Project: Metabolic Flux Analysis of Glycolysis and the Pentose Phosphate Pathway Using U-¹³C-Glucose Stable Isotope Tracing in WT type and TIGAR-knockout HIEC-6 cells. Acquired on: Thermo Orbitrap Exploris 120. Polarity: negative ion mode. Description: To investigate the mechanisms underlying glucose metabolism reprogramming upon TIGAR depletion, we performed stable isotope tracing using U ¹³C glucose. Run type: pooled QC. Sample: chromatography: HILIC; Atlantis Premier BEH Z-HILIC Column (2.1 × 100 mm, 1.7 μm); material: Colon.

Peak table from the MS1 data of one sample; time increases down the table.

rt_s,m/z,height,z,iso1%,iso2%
336,746.2841,5.3e4,-,-,-
337,399.9796,6.5e4,-,-,-
337,398.9817,4.4e4,-,-,-
337,681.9077,2.2e4,-,-,-
338,481.9828,1.5e5,1,29,6
338,480.9849,8.3e4,-,-,-
338,575.9427,3.6e4,-,-,-
338,576.9409,3.4e4,1,51,-
338,562.9881,3.0e4,-,-,-
338,411.9350,2.4e4,-,-,-
338,682.9076,2.3e4,-,-,-
338,658.9441,2.4e4,1,40,-
338,657.9462,2.3e4,-,-,-
339,562.9051,2.4e4,-,-,-
339,605.1934,2.3e4,-,-,-
339,480.9015,2.1e4,-,-,-
339,491.7819,7.0e4,-,-,-
339,415.0481,2.4e4,-,-,-
339,687.7358,1.4e5,-,-,-
339,576.8052,1.0e5,-,-,-
339,453.0181,7.2e4,-,-,-
339,807.6940,6.3e4,-,-,-
339,785.7121,6.0e4,1,59,-
339,904.6712,5.5e4,-,-,-
339,623.6961,4.9e4,-,-,-
339,605.7328,4.7e4,-,-,-
339,939.6089,3.5e4,-,-,-
339,842.6282,3.2e4,-,-,-
339,416.1784,3.1e4,-,-,-
339,560.8007,3.1e4,-,-,-
339,398.1302,2.9e4,-,-,-
339,471.8038,2.3e4,-,-,-
340,426.0112,1.5e5,1,13,-
340,896.6417,5.0e4,-,-,-
340,393.1083,4.7e4,-,-,-
340,797.6661,4.4e4,-,-,-
340,804.2173,4.1e4,-,-,-
340,603.7098,2.6e4,-,-,-
340,587.7514,2.5e4,-,-,-
340,689.6975,6.5e4,-,-,-
340,429.8067,5.9e4,-,-,-
340,642.7714,5.7e4,-,-,-
340,576.7611,5.4e4,-,-,-
340,700.6893,4.6e4,-,-,-
340,809.6566,4.5e4,1,35,-
340,676.8801,4.1e4,-,-,-
340,591.7216,4.0e4,1,34,-
340,518.8443,3.7e4,-,-,-
340,839.7243,2.7e4,-,-,-
340,675.8791,2.7e4,-,-,-
340,531.8205,2.2e4,-,-,-
341,534.8042,1.7e5,-,-,-
341,510.8591,1.6e5,-,-,-
341,652.7554,1.4e5,-,-,-
341,412.8688,1.4e5,1,17,-
341,458.8093,1.4e5,-,-,-
341,505.9881,1.0e5,1,13,-
341,840.3080,9.2e4,-,-,-
341,666.7185,9.0e4,-,-,-
341,420.8671,8.1e4,-,-,-
341,889.2963,7.3e4,-,-,-
341,806.7530,7.2e4,-,-,-
341,569.7389,6.8e4,1,33,-
341,632.7799,6.5e4,-,-,-
341,656.7261,6.4e4,-,-,-
341,678.7077,6.4e4,-,-,-
341,578.7693,6.2e4,-,-,-
341,397.8893,5.9e4,-,-,-
341,596.8247,5.9e4,-,-,-
341,394.8590,4.5e4,-,-,-
341,428.8471,4.2e4,-,-,-
341,490.8813,3.8e4,-,-,-
341,482.9611,3.8e4,-,-,-
341,568.7406,3.7e4,-,-,-
341,566.8142,3.5e4,-,-,-
341,588.8573,3.2e4,-,-,-
341,853.7774,3.2e4,-,-,-
341,640.7646,3.1e4,-,-,-
341,755.8002,3.1e4,-,-,-
341,526.8264,2.8e4,-,-,-
341,399.8118,2.8e4,-,-,-
341,497.7880,2.6e4,-,-,-
341,590.7245,2.6e4,-,-,-
341,536.7680,2.6e4,-,-,-
341,513.7746,2.4e4,2,72,-
341,670.7402,2.4e4,-,-,-
341,790.6951,2.4e4,-,-,-
341,694.8029,2.3e4,-,-,-
341,662.7488,2.3e4,-,-,-
341,594.7822,2.3e4,-,-,-
341,558.7485,2.3e4,-,-,-
341,667.7164,1.6e5,1,30,13
341,902.7654,1.3e5,-,-,-
341,880.7831,1.2e5,-,-,-
341,654.7629,1.2e5,-,-,-
341,618.7837,1.2e5,-,-,-
341,481.9766,8.5e4,-,-,-
341,452.8010,8.3e4,-,-,-
341,444.9523,7.9e4,-,-,-
341,791.3199,7.2e4,-,-,-
